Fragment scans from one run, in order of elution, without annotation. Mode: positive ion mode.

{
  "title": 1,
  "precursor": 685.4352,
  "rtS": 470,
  "x": [123.0173,193.0596,254.1290,299.2907,310.3005,319.1470,343.1683,353.1547,381.1845,425.2037,479.2477,589.4896,622.0334,682.5107,683.3224,683.4234,683.5197,683.5533,685.4348],
  "h": [4,4,4,5,7,4,4,4,4,4,6,5,7,4,4,4,4,9,100]
}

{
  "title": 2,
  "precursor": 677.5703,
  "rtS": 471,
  "x": [122.0705,123.0170,137.0333,145.0756,176.0460,225.0579,293.1584,317.1954,439.1953,445.2545,472.3754,495.2577,551.3234,556.4783,607.3926,611.4607,663.4538,674.5059,675.4192,675.5112,675.5423,677.5718],
  "h": [5,2,2,2,3,2,2,2,3,2,2,3,3,2,3,2,4,4,5,4,6,100]
}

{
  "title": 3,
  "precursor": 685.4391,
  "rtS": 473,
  "x": [123.0141,162.0271,176.0416,179.0815,183.0478,195.0792,205.0479,223.1142,251.1122,267.1084,277.2078,282.2676,331.1808,573.4698,622.0264,682.3944,683.3496,683.5695,683.6282,685.4356],
  "h": [5,4,5,4,5,5,4,3,4,4,4,5,4,4,8,4,4,4,6,100]
}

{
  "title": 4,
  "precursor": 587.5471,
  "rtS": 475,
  "x": [105.0389,107.0564,123.0180,137.0328,153.0347,162.0308,184.9590,195.0812,205.0533,337.1521,527.3350,584.2711,585.4338,585.5133,587.5473],
  "h": [1,2,1,2,2,2,2,2,2,2,1,2,2,3,100]
}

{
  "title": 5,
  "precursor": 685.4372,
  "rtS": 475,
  "x": [105.0380,122.0720,123.0145,123.0573,176.0432,177.0668,191.0467,191.1594,209.0930,235.1144,236.0864,267.1021,277.2037,329.1514,335.2445,377.1891,379.1669,682.5333,683.3594,683.5599,683.6416,685.4362],
  "h": [4,5,4,4,4,6,5,4,4,5,4,4,5,5,4,4,5,5,5,8,4,100]
}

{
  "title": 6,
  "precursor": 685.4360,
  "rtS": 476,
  "x": [109.0731,122.0700,123.0146,162.0259,164.9911,176.0446,179.0503,197.0620,237.0933,327.3334,337.1667,377.1932,393.1541,437.1879,565.5668,622.0275,683.3633,683.4548,683.5433,683.6304,685.4341],
  "h": [4,5,9,4,4,5,4,5,4,4,4,5,4,4,4,10,4,5,5,11,100]
}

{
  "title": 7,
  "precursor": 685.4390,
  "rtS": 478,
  "x": [104.0784,123.0152,132.9601,176.0432,193.0653,209.0616,221.0913,253.0919,310.3089,339.1273,351.1747,373.1922,381.1991,421.2258,623.4012,683.5601,683.6396,685.4380],
  "h": [5,6,4,7,5,4,4,5,5,4,4,6,4,7,4,5,4,100]
}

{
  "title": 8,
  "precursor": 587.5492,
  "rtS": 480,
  "x": [123.0176,125.0732,165.0273,176.0478,179.0497,181.0639,184.9616,205.0502,209.0625,253.0944,270.1149,279.1070,295.1424,311.1322,323.1729,345.1681,585.4505,585.5241,587.5477],
  "h": [1,2,1,2,3,2,2,1,2,1,2,1,2,2,1,1,2,2,100]
}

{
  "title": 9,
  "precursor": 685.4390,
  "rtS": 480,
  "x": [104.0417,123.0131,162.0300,176.0467,179.0839,219.0354,251.1102,271.9496,281.2711,282.2640,299.2956,349.1957,622.0350,683.3743,683.6197,685.4396],
  "h": [4,3,5,5,4,4,5,3,5,7,4,4,5,4,6,100]
}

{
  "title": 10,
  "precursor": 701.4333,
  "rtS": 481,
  "x": [118.0579,139.0443,176.0428,193.0687,251.1095,297.1213,341.1407,496.2743,611.5574,637.4767,645.2655,645.3671,646.3763,647.3749,698.5994,699.3661,699.4229,699.5120,699.5507,699.6023,701.4296],
  "h": [3,3,3,3,3,3,2,3,2,3,3,100,54,10,3,5,3,7,4,5,7]
}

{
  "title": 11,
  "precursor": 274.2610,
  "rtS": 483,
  "x": [71.0530,88.0453,105.0397,106.0587,134.9476,161.1108,191.0635,254.2367,256.2492,257.2516,272.1456,272.2283,274.2605],
  "h": [4,4,5,13,3,4,6,4,27,7,4,6,100]
}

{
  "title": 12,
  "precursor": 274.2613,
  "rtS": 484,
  "x": [80.9177,102.0618,105.0402,106.0593,191.0624,230.1282,254.2327,256.2478,257.2573,272.2198,274.2611],
  "h": [3,4,3,7,4,5,4,25,7,4,100]
}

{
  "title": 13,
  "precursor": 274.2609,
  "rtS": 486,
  "x": [70.0314,88.0443,91.0257,100.0474,102.0622,106.0580,155.0605,159.0835,230.2300,254.2349,256.2455,257.2553,272.2215,274.2612],
  "h": [3,9,4,4,7,9,3,3,5,8,19,3,3,100]
}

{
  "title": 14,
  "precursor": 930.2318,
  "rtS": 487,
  "x": [181.0660,225.0310,240.0806,269.1206,336.2283,341.0107,355.0554,356.0591,357.0632,361.0190,373.0970,430.0820,431.0816,927.6546,927.7667,930.2293],
  "h": [2,2,3,2,2,2,4,6,7,4,3,2,3,2,3,100]
}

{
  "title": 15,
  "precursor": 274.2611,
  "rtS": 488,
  "x": [88.0453,100.0465,102.0618,106.0588,117.0401,205.0492,254.2318,256.2475,274.2613],
  "h": [9,3,4,15,3,4,5,17,100]
}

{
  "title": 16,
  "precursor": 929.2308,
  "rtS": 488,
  "x": [140.0410,176.0417,224.0485,225.0456,284.9933,287.0016,299.0466,300.0467,301.0485,341.0179,342.0027,343.0054,355.0595,356.0622,357.0588,358.0610,359.0146,360.0224,361.0136,371.0923,372.0899,373.0855,374.0816,429.0824,430.0827,431.0740,431.1038,437.1861,447.1212,461.0343,925.8334,927.5876,929.2313],
  "h": [2,2,2,3,2,2,3,2,2,2,2,3,11,8,7,3,4,5,5,6,5,4,2,4,3,2,2,1,1,1,2,1,100]
}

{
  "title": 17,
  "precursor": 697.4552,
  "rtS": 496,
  "x": [80.9161,82.9140,139.0506,253.0919,267.1144,271.1021,365.1780,438.2006,439.1856,491.3076,492.3131,493.3194,537.2753,575.4906,597.4771,598.4952,599.5001,639.4969,640.3998,640.4971,641.4955,641.5905,695.4524,695.6372,697.4511],
  "h": [47,17,6,6,4,5,5,5,6,73,20,8,6,5,9,7,7,100,5,50,11,5,5,8,10]
}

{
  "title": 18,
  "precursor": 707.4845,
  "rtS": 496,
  "x": [90.9477,104.0792,162.0272,325.2000,423.1954,437.1912,439.2023,495.2609,496.2629,551.3254,552.3451,553.3259,607.3937,608.3940,639.4961,640.4995,641.4993,642.5030,663.4506,664.4537,704.5676,705.3817,705.4960,705.5624],
  "h": [3,2,3,2,2,2,3,11,5,20,4,2,15,6,100,47,13,3,11,5,3,2,3,2]
}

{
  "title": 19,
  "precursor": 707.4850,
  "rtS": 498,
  "x": [88.0849,176.0450,235.1147,337.2604,349.1640,381.1028,437.1949,495.2652,505.2906,551.3257,552.3344,607.3896,608.3964,639.4989,640.5031,641.5010,663.4539,664.4600,665.4651,704.5180,704.5751,705.4204,705.5543,705.5989,707.4947],
  "h": [5,5,5,5,4,3,4,24,5,21,9,26,9,100,28,16,21,11,4,4,5,4,5,8,6]
}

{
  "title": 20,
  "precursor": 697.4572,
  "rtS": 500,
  "x": [80.9164,82.9146,107.0569,121.0764,140.0456,181.0635,184.9565,193.0654,237.0939,253.0900,311.2986,359.2514,469.2287,491.3053,492.3101,494.3306,597.4823,639.4971,640.4978,641.5076,695.3099,695.3911,695.4510,695.5770],
  "h": [38,16,5,4,4,7,4,4,11,4,4,4,4,36,9,5,6,100,49,8,8,4,4,9]
}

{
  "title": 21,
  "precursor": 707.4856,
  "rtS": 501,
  "x": [105.0425,122.0683,147.0920,176.0439,237.0957,311.1299,322.1577,337.2733,359.2441,381.1882,431.3485,437.1913,439.1992,440.1979,495.2611,496.2607,551.3227,552.3270,573.4907,591.4383,607.3911,608.3942,639.4946,640.5004,641.5026,642.5127,663.4504,664.4566,704.4471,704.5829,705.3884,705.5106,705.6034],
  "h": [5,3,3,4,4,3,3,3,6,3,3,6,5,3,23,4,18,8,3,3,22,17,100,48,18,4,18,9,3,3,3,4,31]
}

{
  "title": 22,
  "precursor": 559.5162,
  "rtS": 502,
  "x": [104.0805,123.0139,160.0135,176.0465,181.0623,209.0592,267.1071,291.1035,295.1407,347.2489,500.2889,557.4213,557.5004,559.5161],
  "h": [3,3,2,3,2,2,2,2,2,2,2,2,6,100]
}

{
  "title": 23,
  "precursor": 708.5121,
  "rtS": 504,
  "x": [118.0577,123.0167,162.0339,176.0453,237.1332,437.1844,439.2000,495.2640,496.2653,497.2672,551.3268,552.3299,553.3381,569.3870,595.4706,607.3085,607.3929,608.3922,609.3860,639.4946,640.5096,663.4548,664.4572,665.4595,705.4103,705.6062,706.2806,706.4904,706.6046,708.5182],
  "h": [3,3,5,5,4,3,13,71,25,5,100,28,11,3,4,3,97,30,8,8,4,84,44,9,3,11,3,3,5,6]
}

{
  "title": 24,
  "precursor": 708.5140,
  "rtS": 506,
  "x": [176.0440,181.0611,439.1971,440.2003,495.2634,496.2689,497.2648,551.3279,552.3284,553.3282,607.3915,608.3911,609.3999,663.4565,664.4594,665.4512,708.5140],
  "h": [3,2,11,4,67,17,4,96,45,5,100,40,5,75,37,5,4]
}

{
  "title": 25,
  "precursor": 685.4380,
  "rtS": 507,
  "x": [685.4374,685.6539],
  "h": [100,1]
}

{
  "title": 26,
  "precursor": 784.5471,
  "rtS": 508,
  "x": [101.0303,105.0098,105.0419,106.0466,118.0586,122.0390,122.0704,123.0721,124.0609,136.0575,331.0287,367.1367,437.1910,439.2012,495.2632,496.2611,551.3267,552.3277,607.3903,608.3951,609.3939,663.4550,664.4572,665.4682,739.4332,781.1822,781.6054,781.7013,782.1852,782.7374],
  "h": [3,4,82,8,9,7,100,22,55,3,3,3,3,4,23,10,29,16,55,23,5,47,23,8,4,5,3,5,6,5]
}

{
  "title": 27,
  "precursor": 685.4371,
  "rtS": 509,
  "x": [685.4368],
  "h": [100]
}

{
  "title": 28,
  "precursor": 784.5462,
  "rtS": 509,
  "x": [101.0311,103.0235,105.0167,105.0416,106.0453,118.0611,118.0952,122.0377,122.0704,123.0722,124.0608,125.0496,138.0385,393.1841,405.2054,437.1837,439.2124,454.1769,495.2139,495.2656,496.2618,497.2691,551.2352,551.3286,552.3336,607.3918,608.3947,609.3864,663.4540,664.4575,665.4633,781.7568,782.1832,784.5491],
  "h": [6,4,4,80,3,4,3,7,100,14,47,3,2,2,2,3,3,2,3,25,9,3,3,30,12,44,21,4,39,19,3,2,3,6]
}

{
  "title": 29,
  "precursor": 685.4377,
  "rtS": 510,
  "x": [685.4373],
  "h": [100]
}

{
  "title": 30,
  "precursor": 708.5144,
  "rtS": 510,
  "x": [439.1971,440.2039,495.2628,496.2666,497.2695,551.3267,552.3301,553.3353,607.3904,608.3954,609.3982,663.4543,664.4572,665.4607,708.5156],
  "h": [14,3,78,26,4,100,34,6,97,38,8,83,38,10,2]
}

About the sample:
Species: Agaricus albolutescens
Instrument: impact HD
This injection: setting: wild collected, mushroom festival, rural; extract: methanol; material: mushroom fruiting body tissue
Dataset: Mount Pisgah Mushrooms 2019 Samples
Keywords: Mushrooms, Mount Pisgah
